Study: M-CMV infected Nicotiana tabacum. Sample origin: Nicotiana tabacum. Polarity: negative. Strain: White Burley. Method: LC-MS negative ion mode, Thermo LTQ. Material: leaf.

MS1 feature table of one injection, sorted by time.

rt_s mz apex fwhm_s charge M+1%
298 967.3 6.0e2 6 - -
298 394.3 5.9e2 5 - -
298 689.4 5.8e2 10 - -
298 493.5 5.7e2 4 - -
298 833.3 5.4e2 7 - -
298 455.3 5.1e2 16 - -
298 569.3 1.9e3 3 - -
298 715.1 9.0e2 9 - -
298 448.8 7.0e2 3 - -
298 703.7 5.9e2 6 - -
298 493.1 5.6e2 10 - -
298 463.4 5.3e2 2 - -
299 359.0 1.0e3 4 - -
299 462.4 7.0e2 9 - -
299 749.6 6.2e2 8 - -
299 390.1 5.8e2 16 - -
299 204.2 5.7e2 8 - -
299 999.6 5.6e2 3 - -
299 754.7 5.2e2 3 - -
299 397.1 2.8e3 2 - -
299 236.2 2.3e3 3 - -
299 398.4 1.7e3 2 - -
299 433.2 9.9e2 9 - -
299 352.5 8.2e2 2 - -
299 286.6 7.7e2 3 - -
299 563.5 5.8e2 3 - -
299 501.5 1.0e3 1 - -
299 559.4 9.9e2 4 1 50
299 498.5 9.8e2 6 - -
299 238.4 9.6e2 7 - -
299 706.6 9.5e2 5 - -
299 995.2 7.8e2 4 - -
299 477.4 7.4e2 3 - -
299 608.7 6.0e2 3 - -
299 579.5 5.9e2 5 - -
299 586.4 5.6e2 4 - -
299 358.2 5.6e2 5 - -
299 376.4 5.2e2 3 - -
300 335.0 1.6e3 5 - -
300 557.4 1.3e3 6 1 44
300 812.6 7.8e2 6 - -
300 522.7 6.6e2 6 - -
300 587.5 6.0e2 6 - -
300 781.4 5.8e2 6 - -
300 741.4 5.7e2 2 - -
300 656.5 5.5e2 2 - -
300 356.8 2.0e3 3 - -
300 519.3 1.7e3 3 - -
300 321.2 1.6e3 2 - -
300 372.2 1.2e3 5 - -
300 613.3 1.0e3 3 - -
300 384.6 6.4e2 5 - -
300 652.6 6.2e2 15 - -
300 439.2 5.5e2 17 - -
300 633.4 5.3e2 4 - -
301 228.3 1.9e3 4 - -
301 541.3 7.1e2 10 - -
301 408.2 7.0e2 2 - -
301 506.4 1.8e3 4 - -
301 583.4 9.3e2 4 1 61
301 483.4 8.9e2 5 - -
301 364.3 6.6e2 8 - -
301 396.3 6.4e2 4 - -
301 568.3 6.1e2 8 - -
301 467.4 5.8e2 6 - -
301 663.4 5.7e2 14 - -
302 640.6 7.0e2 3 - -
302 666.7 5.3e2 5 - -
302 307.3 4.2e3 2 - -
302 365.3 3.7e3 2 - -
302 475.0 2.8e3 3 - -
302 427.1 2.6e3 3 - -
302 221.2 2.6e3 2 - -
302 235.2 2.4e3 2 - -
302 449.3 2.3e3 2 - -
302 707.3 2.2e3 3 1 58
302 469.3 1.1e3 3 - -
302 421.2 1.0e3 3 - -
302 933.5 9.8e2 4 - -
302 416.4 9.4e2 7 - -
302 432.3 7.7e2 8 - -
302 653.5 7.1e2 8 - -
302 712.2 7.0e2 3 - -
302 729.4 6.8e2 11 - -
302 240.2 6.7e2 8 - -
302 765.3 6.0e2 4 - -
302 690.4 5.3e2 6 - -
303 381.3 3.2e3 5 - -
303 385.1 2.9e3 3 - -
303 239.1 2.3e3 3 - -
303 527.1 2.3e3 3 1 50
303 451.4 2.0e3 2 - -
303 305.3 1.7e3 5 - -
303 605.3 1.4e3 2 1 49
303 529.2 1.1e3 4 - -
303 603.1 9.0e2 2 - -
303 869.4 8.6e2 2 - -
303 654.7 8.1e2 4 - -
303 340.4 8.1e2 5 - -
303 108.3 7.4e2 9 - -
